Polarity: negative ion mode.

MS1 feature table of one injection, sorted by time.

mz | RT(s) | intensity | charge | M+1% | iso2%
123.910 | 582 | 5.1e0 | - | - | -
206.976 | 582 | 1.2e1 | - | - | -
218.869 | 582 | 1.1e1 | - | - | -
143.865 | 584 | 7.1e0 | - | - | -
168.844 | 584 | 7.1e0 | - | - | -
134.986 | 585 | 1.1e1 | - | - | -
141.874 | 585 | 8.1e0 | - | - | -
128.935 | 585 | 4.1e0 | - | - | -
216.861 | 585 | 8.1e0 | - | - | -
118.992 | 586 | 1.1e1 | - | - | -
207.841 | 586 | 8.1e0 | - | - | -
101.938 | 587 | 1.0e1 | - | - | -
134.895 | 587 | 2.1e1 | - | - | -
173.871 | 587 | 1.8e1 | - | - | -
114.936 | 588 | 1.4e1 | - | - | -
178.976 | 588 | 1.1e1 | - | - | -
152.901 | 588 | 3.0e0 | - | - | -
137.009 | 589 | 3.5e1 | - | - | -
162.982 | 589 | 1.6e1 | - | - | -
144.918 | 589 | 1.2e1 | - | - | -
368.972 | 589 | 2.6e1 | - | - | -
218.871 | 589 | 1.4e1 | - | - | -
145.936 | 589 | 8.9e0 | - | - | -
118.988 | 589 | 4.8e0 | - | - | -
584.188 | 590 | 1.6e1 | - | - | -
262.856 | 590 | 1.2e1 | - | - | -
630.203 | 590 | 1.0e1 | - | - | -
101.927 | 590 | 7.1e0 | - | - | -
585.176 | 590 | 9.1e0 | - | - | -
197.807 | 590 | 5.4e0 | - | - | -
134.889 | 591 | 1.9e1 | - | - | -
125.929 | 591 | 1.5e1 | - | - | -
170.832 | 591 | 1.2e1 | - | - | -
532.295 | 592 | 1.7e1 | - | - | -
198.868 | 592 | 8.1e0 | - | - | -
178.979 | 593 | 8.8e0 | - | - | -
103.921 | 593 | 1.6e1 | - | - | -
150.907 | 593 | 6.1e0 | - | - | -
190.924 | 594 | 7.1e0 | - | - | -
146.939 | 594 | 2.0e1 | - | - | -
218.868 | 594 | 1.2e1 | - | - | -
134.985 | 594 | 7.6e0 | - | - | -
144.923 | 595 | 2.0e1 | - | - | -
405.265 | 595 | 1.3e1 | - | - | -
112.986 | 595 | 8.1e0 | - | - | -
216.858 | 595 | 7.9e0 | - | - | -
135.897 | 596 | 8.3e0 | - | - | -
195.811 | 596 | 6.2e0 | - | - | -
249.183 | 596 | 3.2e1 | - | - | -
134.890 | 596 | 2.4e1 | - | - | -
118.995 | 597 | 9.1e0 | - | - | -
102.947 | 597 | 2.7e1 | - | - | -
249.190 | 597 | 2.7e1 | - | - | -
199.856 | 597 | 1.2e1 | - | - | -
253.105 | 597 | 8.1e0 | - | - | -
122.896 | 597 | 6.9e0 | - | - | -
127.867 | 598 | 1.8e1 | - | - | -
125.927 | 598 | 2.1e1 | - | - | -
173.870 | 598 | 1.7e1 | - | - | -
146.940 | 598 | 1.6e1 | - | - | -
265.153 | 598 | 8.1e0 | - | - | -
101.934 | 598 | 7.1e0 | - | - | -
134.894 | 599 | 2.1e1 | - | - | -
145.930 | 599 | 1.3e1 | - | - | -
183.012 | 599 | 9.1e0 | - | - | -
127.872 | 600 | 1.7e1 | - | - | -
136.896 | 600 | 1.2e1 | - | - | -
128.928 | 600 | 7.6e0 | - | - | -
206.975 | 601 | 2.3e1 | - | - | -
125.924 | 602 | 2.4e1 | - | - | -
135.899 | 602 | 1.1e1 | - | - | -
532.277 | 602 | 9.1e0 | - | - | -
141.867 | 602 | 7.1e0 | - | - | -
102.947 | 602 | 2.5e1 | - | - | -
458.167 | 602 | 5.1e0 | - | - | -
126.888 | 602 | 5.1e0 | - | - | -
102.951 | 603 | 2.9e1 | - | - | -
163.859 | 603 | 6.1e0 | - | - | -
187.841 | 603 | 6.1e0 | - | - | -
162.835 | 603 | 1.1e1 | - | - | -
113.928 | 603 | 6.1e0 | - | - | -
649.281 | 604 | 1.0e1 | - | - | -
209.839 | 604 | 6.1e0 | - | - | -
118.996 | 604 | 1.1e1 | - | - | -
485.277 | 605 | 3.4e1 | - | - | -
103.921 | 605 | 1.5e1 | - | - | -
160.847 | 605 | 1.0e1 | - | - | -
155.888 | 605 | 3.0e0 | - | - | -
119.910 | 605 | 5.1e0 | - | - | -
157.860 | 606 | 6.1e0 | - | - | -
261.865 | 606 | 5.1e0 | - | - | -
207.835 | 606 | 1.0e1 | - | - | -
200.854 | 606 | 9.1e0 | - | - | -
569.225 | 606 | 4.6e0 | - | - | -
125.928 | 607 | 2.0e1 | - | - | -
485.283 | 608 | 3.4e1 | - | - | -
722.369 | 608 | 2.4e1 | - | - | -
118.924 | 608 | 1.0e1 | - | - | -
711.313 | 609 | 5.1e0 | - | - | -
676.352 | 610 | 2.6e1 | - | - | -
134.893 | 610 | 2.6e1 | - | - | -
173.873 | 610 | 2.1e1 | - | - | -
206.972 | 610 | 1.5e1 | - | - | -
187.852 | 610 | 8.1e0 | - | - | -
330.979 | 610 | 4.1e0 | - | - | -
102.948 | 611 | 3.6e1 | - | - | -
100.932 | 611 | 3.2e1 | - | - | -
459.209 | 611 | 6.8e0 | - | - | -
100.930 | 611 | 3.2e1 | - | - | -
141.871 | 611 | 1.2e1 | - | - | -
143.860 | 611 | 8.5e0 | - | - | -
122.899 | 611 | 6.1e0 | - | - | -
162.841 | 612 | 1.3e1 | - | - | -
159.864 | 612 | 1.2e1 | - | - | -
134.991 | 612 | 1.1e1 | - | - | -
123.902 | 612 | 1.0e1 | - | - | -
253.093 | 612 | 8.2e0 | - | - | -
584.197 | 612 | 6.1e0 | - | - | -
117.928 | 613 | 3.0e1 | - | - | -
486.270 | 613 | 7.1e0 | - | - | -
144.922 | 613 | 2.1e1 | - | - | -
118.990 | 613 | 9.1e0 | - | - | -
112.988 | 613 | 8.1e0 | - | - | -
101.931 | 614 | 1.2e1 | - | - | -
151.876 | 614 | 5.1e0 | - | - | -
722.368 | 614 | 1.4e1 | - | - | -
117.926 | 615 | 2.4e1 | - | - | -
114.935 | 615 | 1.9e1 | - | - | -
146.939 | 615 | 1.6e1 | - | - | -
485.274 | 616 | 2.7e1 | - | - | -
120.902 | 617 | 3.0e0 | - | - | -
173.868 | 618 | 1.5e1 | - | - | -
145.930 | 618 | 1.2e1 | - | - | -
172.874 | 618 | 9.9e0 | - | - | -
170.875 | 618 | 8.1e0 | - | - | -
171.881 | 618 | 5.1e0 | - | - | -
168.839 | 618 | 7.1e0 | - | - | -
459.220 | 618 | 6.1e0 | - | - | -
198.877 | 618 | 4.1e0 | - | - | -
114.936 | 619 | 1.8e1 | - | - | -
532.270 | 619 | 7.1e0 | - | - | -
134.893 | 620 | 3.3e1 | - | - | -
676.351 | 620 | 1.9e1 | - | - | -
287.768 | 620 | 7.1e0 | - | - | -
123.903 | 621 | 7.1e0 | - | - | -
143.869 | 621 | 5.0e0 | - | - | -
127.935 | 622 | 5.2e0 | - | - | -
216.859 | 622 | 1.2e1 | - | - | -
157.866 | 622 | 6.8e0 | - | - | -
153.868 | 622 | 5.1e0 | - | - | -
126.877 | 622 | 5.1e0 | - | - | -
127.871 | 623 | 2.0e1 | - | - | -
100.935 | 623 | 3.7e1 | - | - | -
117.929 | 623 | 3.5e1 | - | - | -
253.094 | 623 | 5.1e0 | - | - | -
207.833 | 624 | 9.1e0 | - | - | -
125.873 | 625 | 3.3e1 | - | - | -
209.832 | 625 | 7.1e0 | - | - | -
125.928 | 626 | 2.4e1 | - | - | -
162.842 | 626 | 1.6e1 | - | - | -
199.851 | 626 | 1.3e1 | - | - | -
405.261 | 626 | 1.5e1 | - | - | -
136.888 | 626 | 1.4e1 | - | - | -
183.011 | 626 | 1.4e1 | - | - | -
112.983 | 626 | 8.1e0 | - | - | -
286.786 | 626 | 4.1e0 | - | - | -
134.896 | 627 | 2.5e1 | - | - | -
134.987 | 628 | 1.2e1 | - | - | -
157.862 | 628 | 4.1e0 | - | - | -
174.870 | 629 | 2.4e1 | - | - | -
135.900 | 629 | 1.4e1 | - | - | -
216.853 | 629 | 7.1e0 | - | - | -
123.896 | 629 | 6.1e0 | - | - | -
649.310 | 629 | 6.1e0 | - | - | -
178.978 | 630 | 6.1e0 | - | - | -
143.863 | 631 | 8.2e0 | - | - | -
197.857 | 631 | 5.9e0 | - | - | -
118.931 | 631 | 7.1e0 | - | - | -
102.950 | 632 | 2.9e1 | - | - | -
144.923 | 632 | 1.9e1 | - | - | -
159.872 | 632 | 9.9e0 | - | - | -
112.988 | 632 | 7.1e0 | - | - | -
122.899 | 632 | 5.1e0 | - | - | -
146.935 | 632 | 1.2e1 | - | - | -
215.860 | 632 | 9.1e0 | - | - | -
199.851 | 633 | 1.5e1 | - | - | -
195.812 | 633 | 1.1e1 | - | - | -
200.855 | 633 | 8.1e0 | - | - | -
134.899 | 633 | 2.6e1 | - | - | -
170.836 | 633 | 1.0e1 | - | - | -
128.930 | 634 | 4.1e0 | - | - | -
117.926 | 635 | 2.7e1 | - | - | -
200.858 | 635 | 1.0e1 | - | - | -
437.953 | 635 | 9.0e0 | - | - | -
162.837 | 635 | 1.8e1 | - | - | -
118.992 | 635 | 9.1e0 | - | - | -
102.946 | 636 | 2.7e1 | - | - | -
144.920 | 636 | 1.1e1 | - | - | -
218.868 | 637 | 1.2e1 | - | - | -
159.868 | 638 | 8.1e0 | - | - | -
